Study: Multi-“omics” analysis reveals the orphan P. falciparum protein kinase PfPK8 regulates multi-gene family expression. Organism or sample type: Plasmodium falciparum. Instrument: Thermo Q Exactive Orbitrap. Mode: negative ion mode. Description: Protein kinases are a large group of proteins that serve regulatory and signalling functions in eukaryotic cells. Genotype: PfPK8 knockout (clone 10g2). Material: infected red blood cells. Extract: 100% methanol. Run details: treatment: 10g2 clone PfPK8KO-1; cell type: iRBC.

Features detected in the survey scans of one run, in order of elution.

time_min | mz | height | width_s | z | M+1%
28.31 | 207.150 | 1.7e5 | 8 | - | -
28.31 | 243.197 | 1.6e5 | 5 | - | -
28.31 | 371.218 | 1.4e5 | 8 | - | -
28.31 | 248.973 | 1.4e5 | 22 | - | -
28.31 | 125.072 | 1.3e5 | 26 | - | -
28.31 | 299.234 | 1.3e5 | 16 | - | -
28.31 | 738.513 | 1.2e5 | 13 | - | -
28.31 | 473.282 | 1.1e5 | 8 | - | -
28.31 | 246.150 | 7.3e4 | 16 | - | -
28.31 | 126.056 | 5.5e4 | 6 | - | -
28.31 | 160.077 | 5.1e4 | 11 | - | -
28.32 | 211.145 | 2.3e5 | 38 | - | -
28.32 | 185.155 | 2.2e5 | 16 | - | -
28.32 | 340.261 | 1.3e5 | 8 | - | -
28.34 | 224.166 | 3.0e5 | 28 | - | -
28.34 | 788.546 | 1.8e5 | 8 | - | -
28.34 | 340.203 | 1.4e5 | 9 | - | -
28.34 | 451.415 | 1.3e5 | 13 | - | -
28.34 | 989.675 | 1.2e5 | 6 | - | -
28.34 | 145.124 | 1.2e5 | 19 | - | -
28.34 | 255.135 | 1.1e5 | 11 | - | -
28.35 | 242.159 | 2.6e5 | 41 | - | -
28.35 | 321.218 | 1.6e5 | 23 | - | -
28.37 | 744.555 | 2.7e5 | 77 | - | -
28.37 | 513.832 | 2.5e5 | 6 | - | -
28.37 | 482.832 | 1.4e5 | 12 | - | -
28.37 | 99.045 | 8.1e4 | 25 | - | -
28.37 | 165.041 | 6.6e4 | 12 | - | -
28.37 | 239.140 | 6.0e4 | 15 | - | -
28.39 | 233.155 | 2.3e5 | 8 | - | -
28.39 | 497.335 | 2.3e5 | 21 | - | -
28.39 | 114.990 | 1.8e5 | 23 | - | -
28.39 | 313.238 | 1.5e5 | 16 | - | -
28.39 | 501.330 | 8.6e4 | 9 | - | -
28.39 | 185.082 | 6.1e4 | 9 | - | -
28.40 | 229.156 | 4.3e5 | 34 | - | -
28.40 | 680.507 | 3.6e5 | 32 | - | -
28.40 | 904.668 | 2.1e5 | 8 | - | -
28.40 | 709.489 | 1.8e5 | 8 | - | -
28.40 | 625.419 | 1.7e5 | 9 | - | -
28.40 | 213.171 | 9.1e4 | 16 | - | -
28.42 | 248.080 | 3.6e5 | 18 | - | -
28.42 | 370.254 | 2.6e5 | 30 | - | -
28.42 | 529.324 | 1.5e5 | 7 | 1 | 49
28.43 | 451.831 | 1.9e5 | 10 | - | -
28.43 | 327.229 | 1.4e5 | 24 | - | -
28.43 | 115.940 | 8.5e4 | 19 | - | -
28.43 | 114.941 | 8.5e4 | 9 | - | -
28.43 | 381.203 | 7.9e4 | 20 | - | -
28.43 | 659.349 | 6.9e4 | 11 | - | -
28.45 | 301.239 | 3.4e5 | 28 | - | -
28.45 | 285.271 | 2.0e5 | 25 | - | -
28.45 | 723.504 | 1.9e5 | 13 | - | -
28.45 | 212.835 | 1.9e5 | 5 | - | -
28.45 | 401.256 | 1.8e5 | 7 | - | -
28.45 | 264.160 | 1.6e5 | 10 | - | -
28.46 | 903.666 | 3.1e5 | 21 | - | -
28.46 | 270.182 | 2.9e5 | 22 | - | -
28.46 | 966.670 | 2.4e5 | 31 | - | -
28.46 | 270.252 | 1.5e5 | 5 | - | -
28.46 | 325.213 | 1.1e5 | 22 | - | -
28.46 | 223.145 | 7.8e4 | 17 | - | -
28.46 | 274.210 | 7.5e4 | 8 | - | -
28.46 | 565.321 | 6.9e4 | 19 | - | -
28.48 | 227.140 | 4.8e5 | 35 | - | -
28.48 | 742.504 | 3.6e5 | 29 | - | -
28.48 | 142.124 | 2.2e5 | 16 | - | -
28.48 | 309.174 | 2.1e5 | 15 | - | -
28.48 | 241.181 | 1.9e5 | 10 | - | -
28.48 | 368.227 | 1.7e5 | 22 | - | -
28.48 | 144.975 | 6.5e4 | 7 | - | -
28.49 | 451.396 | 4.6e5 | 6 | - | -
28.49 | 713.474 | 4.0e5 | 40 | - | -
28.49 | 205.867 | 3.1e5 | 7 | - | -
28.49 | 230.155 | 3.0e5 | 15 | - | -
28.49 | 513.411 | 2.2e5 | 4 | - | -
28.49 | 512.345 | 2.1e5 | 14 | - | -
28.49 | 242.221 | 2.1e5 | 12 | - | -
28.49 | 225.185 | 2.0e5 | 9 | - | -
28.49 | 657.419 | 1.7e5 | 9 | - | -
28.49 | 199.145 | 1.7e5 | 16 | - | -
28.49 | 199.190 | 8.6e4 | 7 | - | -
28.51 | 227.165 | 4.3e5 | 9 | - | -
28.51 | 213.012 | 3.5e5 | 13 | - | -
28.51 | 256.167 | 1.8e5 | 17 | - | -
28.51 | 481.332 | 1.7e5 | 5 | - | -
28.51 | 250.145 | 1.5e5 | 24 | - | -
28.51 | 315.254 | 1.5e5 | 10 | - | -
28.51 | 453.306 | 1.5e5 | 27 | - | -
28.51 | 267.233 | 1.4e5 | 12 | - | -
28.51 | 216.831 | 9.0e4 | 12 | - | -
28.51 | 112.833 | 8.1e4 | 32 | - | -
28.53 | 253.217 | 5.0e5 | 26 | - | -
28.53 | 111.020 | 4.0e5 | 334 | - | -
28.53 | 482.331 | 3.3e5 | 24 | - | -
28.53 | 229.171 | 1.9e5 | 8 | - | -
28.53 | 440.333 | 1.9e5 | 20 | - | -
28.53 | 295.228 | 1.8e5 | 10 | - | -
28.53 | 245.151 | 1.6e5 | 12 | - | -
28.53 | 133.066 | 8.8e4 | 13 | - | -
